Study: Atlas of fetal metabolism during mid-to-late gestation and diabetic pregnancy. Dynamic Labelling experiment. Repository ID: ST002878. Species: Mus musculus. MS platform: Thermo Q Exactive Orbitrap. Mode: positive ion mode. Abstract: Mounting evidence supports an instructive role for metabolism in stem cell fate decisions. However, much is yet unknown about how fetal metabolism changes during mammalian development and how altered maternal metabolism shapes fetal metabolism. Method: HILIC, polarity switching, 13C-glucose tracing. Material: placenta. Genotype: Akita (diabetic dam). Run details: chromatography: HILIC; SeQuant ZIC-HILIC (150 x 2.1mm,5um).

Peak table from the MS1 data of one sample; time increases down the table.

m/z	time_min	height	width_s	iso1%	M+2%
135.1165	8.74	6.0e3	310	-	-
355.0726	8.74	6.0e3	13	-	-
340.8829	8.74	4.2e3	27	-	-
153.1382	8.74	4.2e3	30	-	-
137.0707	8.74	3.8e3	34	-	-
244.0783	8.80	4.3e4	14	-	-
261.1201	8.80	4.2e4	78	15	-
273.0359	8.80	3.3e4	20	-	-
220.9245	8.80	2.1e4	75	-	-
144.9926	8.80	1.9e4	34	-	-
281.0289	8.80	1.6e4	14	-	-
116.1434	8.80	1.5e4	20	-	-
216.0657	8.80	1.4e4	37	-	-
647.1144	8.80	1.4e4	27	-	-
181.0078	8.80	9.9e3	31	-	-
252.9918	8.80	8.1e3	20	-	-
335.0099	8.80	7.7e3	14	-	-
139.0387	8.80	7.3e3	17	-	-
288.1658	8.80	4.7e3	17	-	-
262.1500	8.86	7.4e4	14	-	-
85.0288	8.86	2.0e4	31	-	-
708.2527	8.86	1.7e4	31	-	-
505.1740	8.86	1.6e4	24	-	-
286.9892	8.86	1.6e4	17	-	-
260.0520	8.86	9.8e3	21	-	-
346.1231	8.86	8.9e3	17	-	-
856.5331	8.86	8.1e3	69	-	-
234.0669	8.86	6.1e3	21	-	-
112.1189	8.86	4.7e3	72	-	-
730.2346	8.91	6.3e4	27	28	-
97.0286	8.91	6.2e4	14	-	-
487.1637	8.91	5.2e4	24	24	-
543.1297	8.91	2.2e4	21	-	-
198.0271	8.91	2.2e4	14	-	-
163.0596	8.91	1.6e4	27	-	-
303.0462	8.91	1.5e4	31	-	-
730.0602	8.91	1.1e4	14	-	-
549.1381	8.91	9.4e3	17	-	-
856.6994	8.91	8.7e3	48	-	-
342.1381	8.91	7.9e3	17	-	-
